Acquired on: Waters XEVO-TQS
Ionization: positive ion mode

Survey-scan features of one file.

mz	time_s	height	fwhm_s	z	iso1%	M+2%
789.451	397	1.3e8	10	-	-	-
745.224	397	1.3e8	6	-	-	-
611.709	397	1.3e8	6	-	-	-
787.403	397	1.2e8	43	-	-	-
833.743	397	1.2e8	10	-	-	-
787.019	397	1.2e8	47	-	-	-
833.487	397	1.2e8	10	-	-	-
831.503	397	1.1e8	12	-	-	-
789.515	397	1.1e8	10	-	-	-
833.871	397	1.1e8	65	-	-	-
833.935	397	1.1e8	71	-	-	-
833.679	397	1.1e8	10	-	-	-
833.551	397	1.1e8	14	-	-	-
789.579	397	1.0e8	10	-	-	-
833.999	397	1.0e8	77	-	-	-
833.615	397	1.0e8	10	-	-	-
786.827	397	1.0e8	45	-	-	-
745.352	397	1.0e8	6	-	-	-
833.807	397	9.7e7	65	-	-	-
789.643	397	9.6e7	12	-	-	-
834.063	397	9.6e7	12	-	-	-
789.771	397	9.3e7	12	-	-	-
789.899	397	9.0e7	8	-	-	-
789.707	397	8.8e7	8	-	-	-
789.835	397	8.7e7	14	-	-	-
834.191	397	8.3e7	33	-	-	-
786.763	397	8.2e7	45	-	-	-
786.187	397	8.0e7	39	-	-	-
786.123	397	7.9e7	41	-	-	-
785.995	397	7.9e7	41	-	-	-
834.255	397	7.8e7	8	-	-	-
789.963	397	7.8e7	8	-	-	-
790.027	397	7.6e7	12	-	-	-
790.091	397	7.6e7	10	-	-	-
786.315	397	7.2e7	39	-	-	-
785.931	397	7.1e7	41	-	-	-
790.155	397	7.0e7	10	-	-	-
786.699	397	6.7e7	45	-	-	-
524.022	397	6.7e7	10	-	-	-
524.086	397	6.6e7	12	-	-	-
523.958	397	6.5e7	10	-	-	-
524.150	397	6.1e7	10	-	-	-
524.214	397	6.0e7	10	-	-	-
834.383	397	5.8e7	33	-	-	-
523.830	397	5.6e7	8	-	-	-
786.635	397	5.1e7	39	-	-	-
268.962	399	1.1e8	18	-	-	-
268.706	399	1.0e8	18	-	-	-
269.026	399	1.0e8	20	-	-	-
268.898	399	1.0e8	20	-	-	-
268.833	399	9.7e7	20	-	-	-
268.770	399	9.6e7	20	-	-	-
269.218	399	9.4e7	20	-	-	-
269.090	399	9.3e7	20	-	-	-
269.154	399	9.3e7	20	-	-	-
268.641	399	8.8e7	20	-	-	-
269.282	399	8.8e7	20	-	-	-
269.346	399	8.0e7	18	-	-	-
268.578	399	8.0e7	18	-	-	-
269.410	399	6.2e7	20	-	-	-
786.443	399	6.0e7	39	-	-	-
268.513	399	6.0e7	16	-	-	-
787.147	401	1.2e8	45	-	-	-
787.211	401	1.2e8	47	-	-	-
787.083	401	1.2e8	47	-	-	-
787.275	401	1.2e8	47	-	-	-
786.891	401	1.1e8	45	-	-	-
144.280	401	1.0e8	49	-	-	-
786.059	401	7.4e7	41	-	-	-
785.867	401	6.6e7	39	-	-	-
786.379	401	6.3e7	39	-	-	-
785.803	401	6.3e7	39	-	-	-
814.797	401	6.0e7	41	-	-	-
785.739	401	5.6e7	39	-	-	-
786.507	401	5.5e7	37	-	-	-
785.675	401	4.6e7	33	-	-	-
801.228	401	3.5e7	35	-	-	-
787.339	403	1.2e8	45	-	-	-
813.133	403	8.8e7	61	-	-	-
813.069	403	8.7e7	71	-	-	-
815.181	403	8.3e7	41	-	-	-
813.261	403	8.3e7	49	-	-	-
813.197	403	7.9e7	45	-	-	-
813.325	403	7.7e7	45	-	-	-
813.389	403	7.6e7	47	-	-	-
812.941	403	7.3e7	49	-	-	-
813.453	403	6.9e7	43	-	-	-
814.093	403	6.8e7	47	-	-	-
814.157	403	6.6e7	47	-	-	-
813.901	403	6.2e7	49	-	-	-
814.221	403	6.2e7	49	-	-	-
813.965	403	5.8e7	45	-	-	-
814.029	403	5.8e7	47	-	-	-
814.285	403	5.7e7	49	-	-	-
814.413	403	5.6e7	41	-	-	-
813.645	403	5.6e7	27	-	-	-
813.837	403	5.6e7	47	-	-	-
814.349	403	5.5e7	43	-	-	-
813.517	403	5.5e7	45	-	-	-
813.773	403	5.4e7	47	-	-	-
813.581	403	5.3e7	41	-	-	-
814.477	403	4.8e7	22	-	-	-
814.605	403	3.9e7	22	-	-	-
801.036	403	3.5e7	18	-	-	-
219.102	405	6.1e7	8	-	-	-
219.166	405	5.8e7	10	-	-	-
218.910	405	5.4e7	8	-	-	-
218.846	405	5.4e7	8	-	-	-
218.717	405	5.3e7	8	-	-	-
219.038	405	5.3e7	10	-	-	-
218.974	405	5.2e7	10	-	-	-
219.230	405	5.1e7	8	-	-	-
219.294	405	4.9e7	8	-	-	-
813.709	405	4.9e7	43	-	-	-
218.654	405	4.5e7	8	-	-	-
761.673	405	3.4e7	10	-	-	-
761.609	405	2.9e7	12	-	-	-
218.782	407	4.6e7	8	-	-	-
761.481	407	3.6e7	16	-	-	-
762.121	407	3.1e7	12	-	-	-
761.993	409	3.4e7	12	-	-	-
761.865	409	3.2e7	20	-	-	-
762.057	409	3.0e7	16	-	-	-
762.185	409	2.6e7	10	-	-	-
762.249	409	2.6e7	10	-	-	-
835.343	409	2.3e7	8	-	-	-
684.099	411	3.8e7	22	-	-	-
761.929	411	3.1e7	12	-	-	-
763.081	411	2.7e7	8	-	-	-
815.565	415	5.8e7	43	-	-	-
814.733	415	5.4e7	24	-	-	-
814.669	415	4.5e7	22	-	-	-
816.589	415	3.5e7	22	-	-	-
361.513	417	1.3e8	20	-	-	-
362.345	417	1.3e8	16	-	-	-
362.409	417	1.3e8	20	-	-	-
361.961	417	1.3e8	20	-	-	-
362.281	417	1.3e8	18	-	-	-
363.049	417	1.3e8	18	-	-	-
362.025	417	1.3e8	16	-	-	-
656.065	417	1.3e8	12	-	-	-
657.409	417	1.3e8	12	-	-	-
655.681	417	1.2e8	12	-	-	-
362.217	417	1.2e8	16	-	-	-
655.552	417	1.2e8	12	-	-	-
657.281	417	1.2e8	12	-	-	-
657.345	417	1.2e8	12	-	-	-
655.745	417	1.2e8	12	-	-	-
657.473	417	1.1e8	12	-	-	-
655.808	417	1.1e8	14	-	-	-
657.537	417	1.1e8	10	-	-	-
362.153	417	1.1e8	16	-	-	-
362.089	417	1.1e8	22	-	-	-
655.873	417	1.1e8	16	-	-	-
658.561	417	1.1e8	10	-	-	-
656.000	417	1.0e8	16	-	-	-
655.937	417	9.9e7	14	-	-	-
657.729	417	9.7e7	12	-	-	-
657.601	417	9.6e7	12	-	-	-
658.753	417	9.5e7	12	-	-	-
658.689	417	9.4e7	12	-	-	-
358.121	417	8.9e7	12	-	-	-
658.241	417	8.7e7	12	-	-	-
657.857	417	8.5e7	10	-	-	-
815.117	417	8.4e7	39	-	-	-
815.053	417	8.4e7	41	-	-	-
815.309	417	8.3e7	39	-	-	-
815.373	417	8.1e7	37	-	-	-
813.005	417	8.0e7	71	-	-	-
815.245	417	8.0e7	39	-	-	-
814.925	417	7.6e7	43	-	-	-
814.989	417	7.6e7	43	-	-	-
815.437	417	7.2e7	39	-	-	-
815.501	417	7.0e7	39	-	-	-
812.877	417	6.9e7	71	-	-	-
814.861	417	6.8e7	43	-	-	-
659.009	417	6.5e7	10	-	-	-
812.813	417	6.0e7	47	-	-	-
815.821	417	5.6e7	51	-	-	-
659.073	417	5.6e7	10	-	-	-
815.949	417	5.5e7	61	-	-	-
815.757	417	5.4e7	59	-	-	-
816.141	417	5.4e7	63	-	-	-
816.013	417	5.4e7	63	-	-	-
815.629	417	5.3e7	45	-	-	-
816.077	417	5.3e7	63	-	-	-
815.693	417	5.1e7	47	-	-	-
816.269	417	5.1e7	63	-	-	-
812.749	417	5.1e7	27	-	-	-
815.885	417	4.9e7	63	-	-	-
816.205	417	4.8e7	63	-	-	-
816.333	417	4.7e7	59	-	-	-
816.397	417	4.5e7	49	-	-	-
816.461	417	4.4e7	22	-	-	-
659.265	417	4.3e7	10	-	-	-
683.907	417	4.1e7	27	-	-	-
812.621	417	3.8e7	24	-	-	-
577.210	417	3.6e7	24	-	-	-
816.525	417	3.6e7	20	-	-	-
705.284	417	3.4e7	20	-	-	-
683.523	417	3.3e7	20	-	-	-
684.419	417	3.3e7	20	-	-	-
577.018	417	3.3e7	16	-	-	-
684.483	417	3.2e7	18	-	-	-
684.227	417	3.2e7	18	-	-	-
577.338	417	3.2e7	18	-	-	-
577.274	417	3.0e7	18	-	-	-
349.480	417	2.8e7	20	-	-	-
758.089	419	6.2e7	59	-	-	-
683.779	419	5.0e7	27	-	-	-
683.715	419	4.3e7	27	-	-	-
683.651	419	4.2e7	24	-	-	-
705.156	419	4.0e7	22	-	-	-
705.092	419	3.9e7	22	-	-	-
759.241	419	3.8e7	27	-	-	-
683.459	419	3.3e7	20	-	-	-
684.547	419	3.2e7	18	-	-	-
576.954	419	3.2e7	22	-	-	-
835.087	419	3.1e7	24	-	-	-
684.739	419	2.9e7	18	-	-	-
835.151	419	2.9e7	20	-	-	-
684.931	419	2.9e7	18	-	-	-
758.345	421	5.6e7	43	-	-	-
758.217	421	5.5e7	43	-	-	-
683.843	421	4.4e7	27	-	-	-
705.028	421	3.9e7	22	-	-	-
684.803	421	3.5e7	16	-	-	-
704.836	421	3.4e7	22	-	-	-
684.163	421	3.3e7	20	-	-	-
684.611	421	3.1e7	20	-	-	-
684.995	421	2.7e7	16	-	-	-
757.705	423	7.4e7	51	-	-	-
757.641	423	7.1e7	43	-	-	-
831.375	423	5.4e7	24	-	-	-
758.153	423	5.2e7	45	-	-	-
837.391	423	4.5e7	16	-	-	-
834.511	423	4.3e7	27	-	-	-
834.767	423	4.2e7	24	-	-	-
837.967	423	3.9e7	16	-	-	-
834.895	423	3.9e7	27	-	-	-
837.903	423	3.9e7	12	-	-	-
684.035	423	3.8e7	27	-	-	-
683.587	423	3.7e7	20	-	-	-
812.493	423	3.6e7	16	-	-	-
835.471	423	3.6e7	22	-	-	-
684.867	423	3.4e7	16	-	-	-
683.395	423	3.1e7	18	-	-	-
576.826	423	2.7e7	20	-	-	-
757.769	425	7.2e7	53	-	-	-
757.897	425	7.0e7	53	-	-	-
757.833	425	6.9e7	55	-	-	-
757.961	425	6.8e7	55	-	-	-
757.577	425	6.6e7	43	-	-	-
758.025	425	6.4e7	57	-	-	-
758.665	425	6.2e7	53	-	-	-
758.729	425	6.1e7	53	-	-	-
758.601	425	5.8e7	43	-	-	-
758.857	425	5.8e7	41	-	-	-
758.921	425	5.7e7	41	-	-	-
758.537	425	5.7e7	43	-	-	-
758.281	425	5.2e7	45	-	-	-
834.575	425	4.5e7	22	-	-	-
759.305	425	4.3e7	24	-	-	-
834.831	425	4.2e7	27	-	-	-
831.311	425	4.1e7	22	-	-	-
835.535	425	4.0e7	22	-	-	-
834.703	425	3.9e7	27	-	-	-
834.959	425	3.9e7	22	-	-	-
834.639	425	3.9e7	22	-	-	-
837.455	425	3.9e7	16	-	-	-
757.321	425	3.8e7	22	-	-	-
704.900	425	3.5e7	18	-	-	-
837.839	425	3.4e7	16	-	-	-
837.647	425	3.1e7	10	-	-	-
757.513	427	6.0e7	43	-	-	-
757.449	427	5.9e7	43	-	-	-
758.793	427	5.8e7	43	-	-	-
758.409	427	5.4e7	41	-	-	-
350.120	429	9.3e7	41	-	-	-
350.248	431	8.3e7	39	-	-	-
671.490	433	1.3e8	8	-	-	-
761.737	433	1.3e8	8	-	-	-
761.801	433	1.3e8	6	-	-	-
761.865	433	1.3e8	6	-	-	-
806.029	433	1.3e8	6	-	-	-
805.964	433	1.2e8	6	-	-	-
761.929	433	1.2e8	8	-	-	-
849.936	433	1.2e8	8	-	-	-
759.433	433	1.2e8	14	-	-	-
761.993	433	1.1e8	8	-	-	-
350.056	433	1.0e8	39	-	-	-
349.864	433	9.9e7	35	-	-	-
350.184	433	9.8e7	39	-	-	-
350.312	433	7.7e7	37	-	-	-
350.376	433	6.4e7	33	-	-	-
349.544	433	6.4e7	37	-	-	-
759.369	433	5.9e7	41	-	-	-
349.992	435	1.1e8	37	-	-	-
349.800	435	1.0e8	35	-	-	-
349.928	435	9.9e7	39	-	-	-
349.736	435	9.4e7	43	-	-	-
349.672	435	9.1e7	37	-	-	-
349.608	435	8.1e7	45	-	-	-
836.047	437	1.3e8	59	-	-	-
836.111	437	1.3e8	57	-	-	-
835.983	437	1.3e8	55	-	-	-
835.919	437	1.3e8	53	-	-	-
836.239	437	1.3e8	59	-	-	-
835.855	437	1.3e8	53	-	-	-
836.303	437	1.3e8	59	-	-	-
835.791	437	1.2e8	51	-	-	-
836.367	437	1.1e8	61	-	-	-
835.727	437	1.1e8	51	-	-	-
836.431	437	9.5e7	61	-	-	-
835.663	437	9.4e7	55	-	-	-
836.495	437	8.8e7	63	-	-	-
837.007	437	8.4e7	59	-	-	-
837.071	437	8.2e7	59	-	-	-
836.879	437	8.0e7	59	-	-	-
836.815	437	7.9e7	59	-	-	-
837.135	437	7.6e7	59	-	-	-
837.199	437	7.5e7	63	-	-	-
836.623	437	7.4e7	65	-	-	-
835.599	437	7.3e7	47	-	-	-
813.197	437	4.8e7	8	-	-	-
836.943	441	8.4e7	59	-	-	-
836.751	441	8.4e7	59	-	-	-
837.263	441	7.3e7	63	-	-	-
831.439	441	6.2e7	63	-	-	-
837.327	441	6.0e7	47	-	-	-
834.383	441	5.3e7	18	-	-	-
836.175	444	1.3e8	59	-	-	-
834.127	444	8.9e7	67	-	-	-
811.661	444	7.0e7	16	-	-	-
834.255	444	6.3e7	18	-	-	-
834.447	444	6.1e7	14	-	-	-
834.319	444	6.1e7	22	-	-	-
834.511	444	5.2e7	18	-	-	-
722.182	446	1.3e8	8	-	-	-
766.153	446	1.3e8	8	-	-	-
766.089	446	1.2e8	12	-	-	-
766.217	446	1.2e8	10	-	-	-
765.961	446	1.1e8	8	-	-	-
766.025	446	1.1e8	10	-	-	-
765.897	446	1.1e8	10	-	-	-
766.281	446	1.1e8	10	-	-	-
811.917	446	9.3e7	65	-	-	-
812.301	446	8.2e7	61	-	-	-
811.789	446	8.0e7	63	-	-	-
836.559	446	7.9e7	67	-	-	-
836.687	446	7.6e7	59	-	-	-
811.725	446	7.2e7	61	-	-	-
834.191	446	6.2e7	22	-	-	-
251.808	448	1.3e8	8	-	-	-
251.872	448	1.3e8	10	-	-	-
251.744	448	1.3e8	10	-	-	-
251.936	448	1.3e8	14	-	-	-
251.616	448	1.3e8	10	-	-	-
251.680	448	1.3e8	12	-	-	-
252.064	448	1.2e8	8	-	-	-
251.488	448	1.2e8	8	-	-	-
362.153	448	9.8e7	12	-	-	-
811.853	448	9.0e7	59	-	-	-
812.045	450	9.2e7	63	-	-	-
812.109	450	9.0e7	63	-	-	-
811.981	450	8.9e7	63	-	-	-
812.173	450	8.8e7	65	-	-	-
812.237	450	8.3e7	63	-	-	-
812.365	450	7.4e7	61	-	-	-
812.493	450	5.2e7	16	-	-	-
269.474	452	1.2e8	22	-	-	-
269.538	452	1.0e8	22	-	-	-
269.602	452	9.1e7	20	-	-	-
269.858	452	8.4e7	18	-	-	-
269.986	452	8.2e7	18	-	-	-
270.114	452	7.9e7	18	-	-	-
270.178	452	7.8e7	18	-	-	-
270.242	452	7.6e7	18	-	-	-
270.050	452	7.6e7	20	-	-	-
269.922	452	7.5e7	18	-	-	-
269.666	452	7.5e7	18	-	-	-
269.794	452	7.4e7	18	-	-	-
269.730	452	7.3e7	18	-	-	-
270.306	452	7.2e7	18	-	-	-
270.370	452	6.0e7	14	-	-	-
551.416	456	1.3e8	8	-	-	-
551.480	456	1.3e8	12	-	-	-
551.544	456	1.2e8	8	-	-	-
550.776	456	1.1e8	12	-	-	-
550.584	456	1.1e8	80	-	-	-
671.810	456	7.9e7	20	-	-	-
716.357	456	7.6e7	20	-	-	-
716.421	456	6.6e7	8	-	-	-
715.717	456	6.1e7	8	-	-	-
716.485	456	5.8e7	8	-	-	-
628.222	458	9.8e7	18	-	-	-
627.966	458	9.6e7	18	-	-	-
672.002	458	9.3e7	16	-	-	-
672.130	458	9.1e7	16	-	-	-
672.258	458	9.0e7	20	-	-	-
